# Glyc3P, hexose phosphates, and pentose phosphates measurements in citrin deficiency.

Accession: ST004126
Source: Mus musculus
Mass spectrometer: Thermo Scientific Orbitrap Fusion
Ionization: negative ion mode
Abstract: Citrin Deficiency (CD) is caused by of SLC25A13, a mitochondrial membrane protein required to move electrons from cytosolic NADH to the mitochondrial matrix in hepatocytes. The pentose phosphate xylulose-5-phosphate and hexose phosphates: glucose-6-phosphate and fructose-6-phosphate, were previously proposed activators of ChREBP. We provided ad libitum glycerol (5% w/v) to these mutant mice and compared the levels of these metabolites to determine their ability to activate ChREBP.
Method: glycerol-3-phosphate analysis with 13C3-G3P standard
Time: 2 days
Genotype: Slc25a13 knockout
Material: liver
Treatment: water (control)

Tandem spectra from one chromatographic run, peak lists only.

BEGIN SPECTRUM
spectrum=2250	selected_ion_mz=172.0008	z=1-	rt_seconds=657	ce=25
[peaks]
63.929; I=91
71.993; I=89
73.029; I=100
104.020; I=86
110.949; I=83
125.872; I=99
136.077; I=95
168.125; I=82
168.820; I=90
END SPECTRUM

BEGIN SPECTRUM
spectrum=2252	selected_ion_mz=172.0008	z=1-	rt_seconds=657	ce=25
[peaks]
50.938; I=39
52.893; I=40
60.983; I=45
64.974; I=34
64.989; I=40
68.022; I=39
69.885; I=42
70.033; I=44
71.050; I=42
73.029; I=42
73.043; I=45
86.061; I=100
87.045; I=55
93.901; I=47
94.104; I=49
104.061; I=44
112.900; I=49
143.108; I=41
END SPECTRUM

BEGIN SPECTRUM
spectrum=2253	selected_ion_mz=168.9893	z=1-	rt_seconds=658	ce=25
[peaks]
59.014; I=35
87.045; I=100
END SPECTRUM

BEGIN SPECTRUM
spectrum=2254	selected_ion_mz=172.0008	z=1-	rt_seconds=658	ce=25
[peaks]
51.047; I=55
53.992; I=54
54.908; I=51
57.968; I=63
62.091; I=67
69.033; I=51
71.050; I=62
73.029; I=65
79.910; I=54
80.070; I=72
85.877; I=62
86.061; I=82
87.045; I=100
89.876; I=53
95.885; I=52
98.061; I=53
99.045; I=68
102.056; I=92
103.913; I=52
118.000; I=56
119.068; I=52
125.094; I=51
129.995; I=64
145.983; I=68
157.107; I=66
162.181; I=60
165.176; I=61
168.948; I=58
END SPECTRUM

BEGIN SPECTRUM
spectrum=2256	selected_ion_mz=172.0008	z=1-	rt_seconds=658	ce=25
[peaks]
57.085; I=57
62.902; I=57
64.052; I=54
71.050; I=76
71.920; I=53
73.029; I=71
86.061; I=100
87.045; I=70
106.036; I=56
109.136; I=60
112.132; I=55
133.984; I=63
135.026; I=59
147.836; I=60
153.997; I=71
159.084; I=51
END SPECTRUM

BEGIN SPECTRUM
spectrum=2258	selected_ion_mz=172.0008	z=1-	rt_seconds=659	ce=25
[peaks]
54.021; I=31
73.029; I=100
78.937; I=32
82.897; I=31
86.061; I=67
153.997; I=40
END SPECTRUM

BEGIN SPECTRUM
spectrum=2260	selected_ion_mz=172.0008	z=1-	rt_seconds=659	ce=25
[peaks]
73.029; I=100
74.903; I=48
99.045; I=57
100.040; I=66
114.928; I=48
END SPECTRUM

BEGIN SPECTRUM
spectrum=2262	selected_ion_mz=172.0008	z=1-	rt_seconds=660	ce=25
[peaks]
51.078; I=28
56.077; I=28
59.895; I=32
62.001; I=36
62.965; I=30
71.050; I=41
73.029; I=100
80.894; I=35
86.061; I=40
91.059; I=36
93.993; I=31
108.872; I=34
109.854; I=35
135.913; I=31
137.973; I=32
140.832; I=37
153.997; I=61
156.172; I=31
END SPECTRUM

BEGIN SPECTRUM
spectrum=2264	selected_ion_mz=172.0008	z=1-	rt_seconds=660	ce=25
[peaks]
60.046; I=58
66.067; I=57
73.029; I=96
83.929; I=62
85.020; I=57
86.061; I=100
87.045; I=63
94.865; I=58
100.040; I=74
104.079; I=64
108.069; I=57
135.902; I=52
136.077; I=82
146.049; I=58
153.997; I=86
156.144; I=61
157.911; I=58
END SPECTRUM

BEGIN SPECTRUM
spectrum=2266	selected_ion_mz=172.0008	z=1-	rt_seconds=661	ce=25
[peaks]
57.993; I=54
69.899; I=56
73.029; I=84
82.866; I=56
86.061; I=57
88.072; I=55
89.939; I=52
91.042; I=53
92.042; I=58
99.045; I=60
105.906; I=58
109.916; I=61
116.931; I=53
143.018; I=55
146.831; I=60
149.129; I=56
153.997; I=100
166.206; I=56
END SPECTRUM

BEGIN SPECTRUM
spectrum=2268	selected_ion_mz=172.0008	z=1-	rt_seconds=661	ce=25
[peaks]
58.905; I=32
60.932; I=31
60.977; I=36
63.026; I=32
73.029; I=100
86.061; I=67
87.045; I=45
91.923; I=35
94.926; I=30
97.021; I=33
102.056; I=44
106.937; I=39
128.846; I=35
133.135; I=36
153.997; I=57
154.870; I=33
END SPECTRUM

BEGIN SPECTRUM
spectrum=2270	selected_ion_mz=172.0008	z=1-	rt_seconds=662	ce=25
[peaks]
52.006; I=47
52.919; I=48
54.915; I=47
57.034; I=57
60.938; I=57
64.907; I=48
71.050; I=45
73.029; I=95
76.062; I=46
86.061; I=49
88.019; I=47
88.939; I=50
96.000; I=46
103.942; I=50
109.094; I=45
110.061; I=44
112.969; I=50
134.125; I=49
153.997; I=100
END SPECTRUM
